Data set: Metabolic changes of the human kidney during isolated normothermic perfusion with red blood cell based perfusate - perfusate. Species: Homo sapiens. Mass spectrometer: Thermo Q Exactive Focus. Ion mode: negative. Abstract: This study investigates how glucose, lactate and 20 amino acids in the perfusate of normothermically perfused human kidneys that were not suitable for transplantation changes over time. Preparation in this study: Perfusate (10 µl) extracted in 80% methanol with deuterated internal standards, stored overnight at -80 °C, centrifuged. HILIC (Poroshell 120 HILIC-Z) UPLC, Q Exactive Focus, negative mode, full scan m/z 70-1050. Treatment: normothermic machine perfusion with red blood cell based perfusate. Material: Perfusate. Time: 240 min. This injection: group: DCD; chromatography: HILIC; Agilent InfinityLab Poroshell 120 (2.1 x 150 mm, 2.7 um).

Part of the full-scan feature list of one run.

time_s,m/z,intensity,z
714,143.071,1.1e5,-
714,227.201,1.1e5,-
715,791.828,7.5e4,-
715,450.845,1.7e5,-
715,173.282,1.3e5,-
715,360.957,7.2e4,-
715,157.000,1.7e5,-
715,302.836,1.0e5,-
715,256.871,8.7e4,-
715,163.087,8.1e4,-
716,87.045,7.5e4,-
716,159.893,1.2e5,-
717,96.960,6.8e4,-
717,193.911,1.2e5,-
717,394.882,8.9e4,-
717,235.923,7.7e4,-
717,105.019,1.2e5,-
717,907.852,7.1e4,-
717,133.077,6.5e4,-
717,128.951,6.1e4,-
718,162.893,1.6e5,-
718,394.872,8.5e4,-
718,270.908,7.1e4,-
718,95.980,4.8e4,-
718,76.979,1.1e5,-
718,111.000,7.7e4,-
718,172.901,1.2e5,-
718,294.890,6.8e4,-
718,714.818,6.2e4,-
719,176.655,1.1e5,-
719,252.944,1.0e5,-
719,182.094,9.0e4,-
719,378.912,7.5e4,-
719,119.069,6.4e4,-
720,313.356,7.2e4,-
720,393.856,1.3e5,-
720,157.087,8.2e4,-
720,149.072,5.3e4,-
720,79.966,4.9e4,-
720,175.006,1.5e5,-
720,294.999,7.9e4,-
721,138.020,7.3e4,-
721,119.000,4.9e4,-
721,111.020,4.6e4,-
721,194.410,1.3e5,-
721,115.003,7.2e4,-
721,241.217,6.3e4,-
721,300.835,4.1e4,-
721,351.092,1.1e5,-
722,306.875,2.2e5,-
722,350.749,1.3e5,-
722,143.035,3.5e4,-
722,174.907,1.4e5,-
722,721.824,1.2e5,-
722,159.103,6.2e4,-
722,83.033,3.3e4,-
722,88.012,2.8e4,-
723,114.056,4.1e4,-
723,373.906,3.6e4,-
723,135.045,3.0e4,-
723,307.876,2.1e5,1
723,156.895,1.5e5,-
723,809.803,8.8e4,-
723,897.783,8.1e4,-
723,166.023,5.6e4,-
723,394.882,4.8e4,-
723,157.087,8.1e4,-
723,838.348,5.2e4,-
723,123.989,4.3e4,-
723,348.865,3.1e4,-
724,348.001,4.2e4,-
724,481.839,3.5e4,-
724,633.843,1.0e5,-
724,176.655,8.7e4,-
724,394.858,5.4e4,-
724,127.001,3.3e4,-
724,75.009,2.7e4,-
725,149.072,7.8e4,-
725,311.352,4.8e4,-
725,348.816,1.0e5,-
725,171.103,8.4e4,-
725,168.050,8.1e4,-
725,916.760,7.0e4,-
725,199.957,6.6e4,-
725,205.034,5.6e4,-
725,124.040,6.1e4,-
725,79.957,5.3e4,-
725,254.370,4.2e4,-
726,414.980,1.4e5,-
726,85.999,3.3e4,-
726,750.368,3.3e4,-
726,90.010,2.9e4,-
726,176.655,8.4e4,-
726,171.139,7.5e4,-
726,147.066,3.6e4,-
726,847.758,3.2e4,-
727,168.050,8.6e4,-
727,351.093,8.5e4,-
727,168.980,5.8e4,-
727,797.889,5.6e4,-
727,740.802,2.0e5,-
727,287.082,1.9e5,1
727,778.756,9.0e4,-
727,828.781,6.7e4,-
727,545.862,5.9e4,-
727,158.046,5.3e4,-
727,394.872,3.8e4,-
727,143.035,3.2e4,-
728,306.376,1.3e5,-
728,652.821,8.3e4,-
728,350.745,8.0e4,-
728,274.938,4.4e4,-
728,129.092,5.8e4,-
728,308.877,4.5e4,-
728,90.028,4.5e4,-
728,96.977,3.8e4,-
728,113.024,3.4e4,-
728,187.107,8.2e4,-
728,103.003,7.8e4,-
728,114.056,3.0e4,-
729,162.982,7.2e4,-
729,140.011,3.1e4,-
729,134.865,3.0e4,-
729,174.891,1.6e5,-
729,123.902,8.1e4,-
729,157.087,7.1e4,-
729,168.050,6.9e4,-
729,240.020,6.6e4,-
729,430.299,4.3e4,-
729,264.961,3.7e4,-
729,182.093,7.2e4,-
729,501.995,6.3e4,-
729,174.012,6.1e4,-
729,486.854,3.6e4,-
729,258.944,3.0e4,-
730,428.830,1.6e5,-
730,241.012,9.4e4,-
730,160.968,3.7e4,-
730,173.282,6.7e4,-
730,351.098,6.6e4,-
730,119.070,5.8e4,-
730,309.900,5.4e4,-
730,410.845,5.3e4,-
730,111.020,4.6e4,-
730,452.936,4.3e4,-
730,153.992,3.6e4,-
730,566.839,1.5e5,-
730,258.918,9.5e4,-
730,675.960,7.0e4,-
730,157.044,6.9e4,-
730,621.929,6.5e4,-
730,501.000,6.2e4,-
730,476.858,4.3e4,-
730,276.886,4.2e4,-
730,866.736,3.2e4,-
731,136.991,5.4e4,-
731,79.957,4.3e4,-
731,152.035,4.1e4,-
731,125.900,5.6e4,-
731,134.865,2.8e4,-
731,671.799,6.3e4,-
731,430.832,5.4e4,-
731,759.780,4.0e4,-
732,408.866,1.1e5,-
732,481.987,6.7e4,-
732,111.947,6.3e4,-
732,327.839,5.1e4,-
732,583.818,4.4e4,-
732,597.974,3.6e4,-
732,256.966,3.3e4,-
732,75.009,3.1e4,-
732,214.916,2.0e5,-
732,171.139,1.0e5,-
732,143.071,8.4e4,-
732,224.096,7.0e4,-
732,157.035,3.3e4,-
732,346.855,1.0e5,-
732,123.989,5.1e4,-
732,935.737,4.2e4,-
732,406.877,4.2e4,-
732,116.978,3.3e4,-
732,290.934,3.0e4,-
733,604.794,5.8e4,-
733,264.961,4.5e4,-
733,482.032,3.5e4,-
733,392.891,2.9e4,-
733,640.751,9.4e4,-
733,140.986,4.9e4,-
733,233.880,4.0e4,-
733,213.916,2.0e5,-
733,276.972,7.9e4,-
733,311.893,7.5e4,-
733,678.706,4.2e4,-
733,347.002,3.3e4,-
733,560.776,2.8e4,-
734,194.946,5.3e4,-
734,147.066,3.8e4,-
734,384.055,2.2e5,-
734,274.931,2.0e5,-
734,139.975,1.3e5,-
734,348.844,7.2e4,-
734,294.903,4.8e4,-
734,315.253,3.9e4,-
734,158.956,3.2e4,-
734,122.025,3.1e4,-
734,88.012,2.9e4,-
734,427.835,3.5e4,-
734,140.011,2.8e4,-
735,464.788,2.4e5,-
735,296.873,5.9e4,-
735,196.895,5.0e4,-
735,119.976,3.5e4,-
735,212.957,9.4e4,-
735,160.968,5.1e4,-
735,125.900,3.2e4,-
735,466.787,5.8e4,-
735,177.964,5.0e4,-
735,139.000,4.8e4,-
735,236.971,4.1e4,-
735,352.943,4.0e4,-
735,444.796,3.6e4,-
735,153.991,3.3e4,-
735,270.935,3.3e4,-
735,386.052,3.0e4,-
735,97.977,3.0e4,-
735,816.712,2.9e4,-
736,290.889,2.0e5,-
736,254.371,4.5e4,-
736,85.999,3.1e4,-
736,192.957,2.4e5,-
736,467.047,1.5e5,-
736,250.868,1.2e5,-
736,312.868,1.0e5,-
736,342.316,8.4e4,-
736,186.077,5.2e4,-
736,399.837,3.5e4,-
736,293.176,3.3e4,-
736,248.889,3.0e4,-
736,119.061,2.9e4,-
736,168.050,7.1e4,-
736,202.916,7.0e4,-
736,386.034,5.7e4,-
736,351.094,5.2e4,-
736,171.006,4.8e4,-
736,131.071,4.4e4,-
736,125.900,4.1e4,-
736,555.153,3.0e4,-
737,174.907,1.2e5,-
737,187.107,8.0e4,-
737,116.959,7.2e4,-
737,184.994,4.4e4,-
737,128.951,4.0e4,-
737,228.004,3.6e4,-
737,176.655,6.7e4,-
737,139.994,6.5e4,-
737,79.957,4.4e4,-
737,160.968,4.4e4,-
737,138.013,1.5e5,-
737,119.001,4.6e4,-
738,196.895,4.6e4,-
738,348.000,3.0e4,-
738,114.980,2.7e5,-
738,160.949,1.2e5,-
738,446.073,7.2e4,-
738,800.737,3.4e4,-
738,95.986,4.8e4,-
738,762.782,4.5e4,-
738,173.071,4.5e4,-
739,287.397,8.1e4,-
739,624.776,7.4e4,-
739,160.968,3.4e4,-
739,134.894,3.4e4,-
739,258.944,3.1e4,-
739,544.802,3.1e4,-
739,450.812,4.6e4,-
739,394.872,4.5e4,-
739,174.899,1.1e5,-
739,159.992,1.0e5,-
739,132.868,8.3e4,-
739,193.023,7.9e4,-
739,343.820,6.9e4,-
739,549.869,3.4e4,-
739,274.937,3.4e4,-
740,330.882,1.1e5,-
740,98.967,6.7e4,-
740,290.860,5.0e4,-
740,411.862,4.8e4,-
740,662.731,2.9e4,-
740,180.952,4.9e4,-
740,360.932,3.8e4,-
740,586.822,2.3e5,-
740,295.919,1.6e5,-
740,205.035,1.5e5,-
740,207.014,5.3e4,-
740,334.850,4.1e4,-
740,214.939,3.9e4,-
740,270.062,3.4e4,-
741,115.007,2.7e5,-
741,315.041,2.2e5,-
741,234.894,2.1e5,-
741,392.892,2.1e5,-
741,332.871,1.7e5,-
741,296.894,1.3e5,-
741,608.803,1.2e5,-
741,157.050,1.2e5,-
741,149.009,1.1e5,-
741,344.319,1.1e5,-
741,190.035,1.0e5,-
741,252.905,9.8e4,-
741,111.009,9.6e4,-
741,168.050,9.1e4,-
741,187.107,9.1e4,-
741,149.072,7.8e4,-
741,659.986,6.1e4,-
741,582.001,5.5e4,-
741,161.045,2.2e5,-
741,177.040,1.8e5,-
741,163.024,1.5e5,-
741,412.856,1.2e5,-
741,247.990,8.0e4,-
741,158.046,6.6e4,-
741,236.918,5.9e4,-
741,272.063,5.1e4,-
741,274.960,4.9e4,-
741,220.887,4.7e4,-
741,86.974,4.3e4,-
741,474.895,9.7e4,-
741,280.900,9.6e4,-
741,180.951,7.2e4,-
741,646.758,6.7e4,-
741,205.071,5.3e4,-
741,134.865,4.8e4,-
742,133.014,2.2e5,-
742,348.104,1.5e5,-
742,162.041,1.5e5,-
742,195.051,1.3e5,-
742,681.968,5.9e4,-
742,293.926,4.2e4,-
742,139.080,3.9e4,-
742,93.981,3.8e4,-
742,314.889,3.6e4,-
742,344.818,3.3e4,-
742,274.916,1.9e5,-
742,318.876,1.4e5,-
742,466.014,1.4e5,-
742,336.970,1.3e5,-
742,117.019,9.9e4,-
742,466.058,9.3e4,-
742,530.816,9.3e4,-
742,630.785,9.2e4,-
742,186.077,8.8e4,-
742,229.119,8.7e4,-
742,414.874,8.2e4,-
742,308.060,8.1e4,-
742,264.953,5.3e4,-
742,116.035,3.9e4,-
742,130.060,2.8e4,-
742,274.887,2.4e5,-
742,240.973,1.4e5,-
742,652.767,1.3e5,-
742,165.040,1.0e5,-
742,159.077,9.6e4,-
742,376.963,6.8e4,-
742,400.879,6.0e4,-
742,418.973,5.4e4,-
742,219.175,5.0e4,-
742,253.217,3.9e4,-
742,131.035,3.9e4,-
743,130.087,9.8e4,-
743,162.939,6.5e4,-
743,134.973,6.4e4,-
743,132.030,6.0e4,-
743,119.070,5.0e4,-
743,143.999,4.9e4,-
743,336.890,3.7e4,-
743,135.045,3.7e4,-
743,605.955,3.6e4,-
743,135.030,3.6e4,-
743,119.061,3.5e4,-
743,424.853,1.1e5,-
743,454.822,8.1e4,-
743,281.248,6.3e4,-
743,668.740,6.2e4,-
743,496.877,5.4e4,-
743,256.905,3.8e4,-
743,486.021,3.3e4,-
743,592.830,2.4e5,-
743,378.897,1.4e5,-
743,204.913,1.1e5,-
743,434.838,8.4e4,-
743,250.144,6.5e4,-
743,603.982,4.4e4,-
743,422.861,3.8e4,-
743,140.009,3.0e4,-
743,312.879,2.8e4,-
743,175.020,2.3e5,-
743,140.980,1.5e5,-
743,260.998,6.5e4,-
743,548.061,6.3e4,-
743,296.920,5.1e4,-
